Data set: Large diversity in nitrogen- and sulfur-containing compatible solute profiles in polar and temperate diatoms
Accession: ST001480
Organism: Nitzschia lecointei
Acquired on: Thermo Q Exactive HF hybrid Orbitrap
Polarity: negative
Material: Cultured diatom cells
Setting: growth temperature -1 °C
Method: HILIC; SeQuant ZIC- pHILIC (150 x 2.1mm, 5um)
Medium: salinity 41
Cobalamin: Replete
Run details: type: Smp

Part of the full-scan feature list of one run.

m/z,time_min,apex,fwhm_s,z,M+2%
61.005,20.05,2.7e5,12,-,-
88.003,20.06,1.5e5,12,-,-
76.003,20.08,2.4e5,9,-,-
222.915,20.08,1.6e5,10,-,-
161.083,20.08,1.5e5,8,-,-
134.071,20.08,1.3e5,9,-,-
61.017,20.09,4.4e5,10,-,-
132.019,20.09,9.9e4,5,-,-
157.051,20.11,6.0e5,10,-,-
133.051,20.11,5.8e5,11,-,-
121.040,20.11,4.9e5,11,-,-
116.024,20.11,4.8e5,5,-,-
144.056,20.11,4.6e5,4,-,-
149.046,20.11,4.2e5,6,-,-
147.067,20.11,4.1e5,10,-,-
89.013,20.11,3.8e5,4,-,-
146.071,20.11,3.4e5,9,-,-
133.040,20.11,3.3e5,10,-,-
201.078,20.11,2.9e5,13,-,-
172.062,20.11,2.6e5,20,-,-
156.056,20.11,2.5e5,5,-,-
174.067,20.11,2.5e5,8,-,-
135.055,20.11,2.4e5,16,-,-
115.029,20.11,1.9e5,8,-,-
185.083,20.11,1.7e5,8,-,-
193.073,20.11,1.7e5,12,-,-
151.051,20.11,1.6e5,10,-,-
225.089,20.11,1.3e5,8,-,-
147.030,20.11,1.3e5,8,-,-
159.030,20.11,1.1e5,7,-,-
194.930,20.11,1.0e5,10,-,-
112.039,20.13,1.6e5,10,-,-
228.089,20.13,1.4e5,7,-,-
61.027,20.14,2.8e5,15,-,-
246.930,20.14,1.0e5,5,-,-
108.056,20.16,1.7e5,7,-,-
95.979,20.16,9.9e4,10,-,-
272.925,20.17,1.7e5,42,-,-
184.062,20.19,2.0e5,19,-,-
165.077,20.19,1.4e5,9,-,-
72.008,20.20,1.7e5,52,-,-
188.057,20.20,1.5e5,8,-,-
135.030,20.20,1.2e5,12,-,-
166.054,20.22,1.1e5,15,-,-
114.935,20.22,9.7e4,18,-,-
230.967,20.24,8.6e4,8,-,-
61.005,20.25,2.3e5,10,-,-
122.024,20.25,1.2e5,9,-,-
214.081,20.27,2.0e5,10,-,-
61.010,20.27,1.4e5,10,-,-
61.009,20.27,1.2e5,10,-,-
85.028,20.30,1.3e5,9,-,-
73.028,20.30,1.2e5,20,-,-
98.955,20.31,9.1e4,5,-,-
60.974,20.33,1.4e5,7,-,-
88.003,20.33,1.0e5,6,-,-
112.039,20.33,9.4e4,10,-,-
133.059,20.35,1.5e5,32,-,-
174.067,20.35,1.1e5,11,-,-
127.050,20.36,2.0e5,11,-,-
100.003,20.36,1.7e5,8,-,-
84.019,20.36,1.6e5,14,-,-
205.073,20.36,1.4e5,9,-,-
118.941,20.36,1.4e5,12,-,-
110.024,20.36,1.3e5,14,-,-
193.073,20.36,1.3e5,17,-,-
159.030,20.36,1.1e5,8,-,-
204.089,20.36,1.1e5,10,-,-
94.992,20.38,1.2e5,27,-,-
101.060,20.38,1.1e5,9,-,-
156.942,20.39,2.3e5,34,-,-
161.083,20.39,1.2e5,10,-,-
256.947,20.39,9.9e4,6,-,-
66.009,20.41,5.7e5,16,-,-
108.056,20.41,1.7e5,16,-,-
134.071,20.41,1.6e5,10,-,-
104.024,20.41,1.5e5,8,-,-
179.057,20.41,1.3e5,14,-,-
151.051,20.41,1.2e5,9,-,-
196.063,20.41,1.0e5,7,-,-
61.017,20.42,3.9e5,7,-,-
188.954,20.42,1.9e5,52,-,-
227.450,20.42,1.8e5,10,-,-
213.074,20.42,1.8e5,16,-,-
148.961,20.44,5.5e5,133,-,-
89.013,20.45,1.5e5,8,-,-
188.057,20.45,1.4e5,8,-,-
246.930,20.45,1.2e5,4,-,-
210.078,20.45,1.2e5,13,-,-
118.941,20.45,1.2e5,5,-,-
176.046,20.45,1.0e5,14,-,-
76.003,20.47,1.7e5,13,-,-
136.939,20.47,1.5e5,15,-,-
132.983,20.49,5.8e5,149,-,-
227.445,20.49,2.1e5,26,-,-
230.967,20.49,9.7e4,5,-,-
222.930,20.49,9.6e4,4,-,-
88.003,20.50,1.6e5,8,-,-
115.075,20.50,1.5e5,13,-,-
280.906,20.50,1.4e5,28,-,-
176.932,20.50,1.1e5,10,-,-
61.027,20.52,3.7e5,16,-,-
141.001,20.52,1.3e5,7,-,-
114.935,20.52,1.0e5,12,-,-
249.970,20.52,7.9e4,5,-,-
96.969,20.53,1.9e5,45,-,-
214.933,20.53,1.3e5,11,-,-
60.869,20.56,6.4e5,18,-,-
165.078,20.56,1.2e5,8,-,-
89.023,20.60,1.5e5,39,-,-
112.998,20.60,1.2e5,38,-,-
100.003,20.61,1.1e5,9,-,-
66.009,20.63,5.6e5,6,-,-
84.008,20.63,1.9e5,24,-,-
94.004,20.63,1.8e5,6,-,-
61.009,20.63,1.6e5,29,-,-
108.056,20.63,1.1e5,7,-,-
76.990,20.64,3.6e5,167,-,-
152.046,20.64,3.0e5,11,-,-
238.949,20.64,2.1e5,76,-,-
156.056,20.64,1.3e5,5,-,-
108.039,20.64,1.2e5,7,-,-
201.078,20.64,1.2e5,9,-,-
138.019,20.64,1.1e5,14,-,-
147.031,20.64,1.1e5,6,-,-
61.027,20.66,2.5e5,15,-,-
76.003,20.66,2.2e5,8,-,-
60.979,20.67,5.6e5,7,-,-
135.030,20.67,1.2e5,7,-,-
129.030,20.67,1.0e5,15,-,-
98.035,20.67,9.2e4,8,-,-
191.975,20.67,8.5e4,10,-,-
126.030,20.67,7.6e4,11,-,-
90.009,20.69,3.2e5,9,-,-
256.947,20.69,1.1e5,10,-,-
174.067,20.71,1.8e5,7,-,-
107.037,20.72,1.4e5,10,-,-
135.944,20.72,1.4e5,19,-,-
206.952,20.74,2.8e5,59,-,-
60.973,20.77,1.9e5,48,-,-
60.957,20.80,2.8e5,18,-,-
265.910,20.81,1.3e5,9,-,-
171.067,20.83,5.5e5,36,-,-
140.965,20.83,3.3e5,93,-,-
60.957,20.83,3.2e5,51,-,-
198.078,20.83,2.9e5,7,-,-
61.017,20.85,2.9e5,7,-,-
60.979,20.85,2.1e5,18,-,-
173.977,20.85,1.0e5,5,-,-
185.083,20.85,8.8e4,7,-,-
61.017,20.86,4.2e5,18,-,-
283.265,20.86,2.0e5,7,-,-
272.925,20.86,1.6e5,42,-,-
200.094,20.86,1.3e5,20,-,-
192.972,20.86,1.2e5,5,-,-
114.935,20.86,1.1e5,8,-,-
73.028,20.88,1.4e5,11,-,-
208.950,20.88,1.2e5,8,-,-
102.055,20.88,1.0e5,18,-,-
148.952,20.88,7.3e4,11,-,-
124.051,20.89,5.7e5,18,-,-
179.057,20.89,2.6e5,10,-,-
193.073,20.89,2.1e5,32,-,-
98.035,20.89,2.0e5,9,-,-
176.046,20.89,1.8e5,12,-,-
204.089,20.89,1.3e5,9,-,-
146.055,20.89,1.2e5,9,-,-
93.008,20.92,5.7e5,5,-,-
99.019,20.92,5.7e5,13,-,-
162.067,20.92,5.3e5,15,-,-
111.019,20.92,5.0e5,10,-,-
121.040,20.92,4.9e5,7,-,-
187.062,20.92,4.9e5,6,-,-
138.066,20.92,4.8e5,8,-,-
97.040,20.92,4.5e5,10,-,-
76.003,20.92,3.7e5,9,-,-
67.029,20.92,3.4e5,13,-,-
140.046,20.92,3.4e5,8,-,-
202.073,20.92,3.2e5,14,-,-
94.004,20.92,3.2e5,7,-,-
160.062,20.92,2.6e5,11,-,-
178.062,20.92,2.5e5,11,-,-
135.030,20.92,2.4e5,25,-,-
214.080,20.92,2.2e5,37,-,-
151.050,20.92,2.1e5,11,-,-
119.060,20.92,2.1e5,7,-,-
188.057,20.92,2.0e5,15,-,-
84.019,20.92,2.0e5,14,-,-
147.030,20.92,1.9e5,8,-,-
165.078,20.92,1.9e5,14,-,-
184.062,20.92,1.9e5,33,-,-
158.046,20.92,1.8e5,17,-,-
112.039,20.92,1.8e5,11,-,-
108.039,20.92,1.6e5,13,-,-
191.093,20.92,1.4e5,10,-,-
135.019,20.92,1.3e5,11,-,-
135.067,20.92,1.3e5,14,-,-
161.082,20.92,1.2e5,16,-,-
225.089,20.92,1.1e5,7,-,-
122.024,20.92,9.4e4,8,-,-
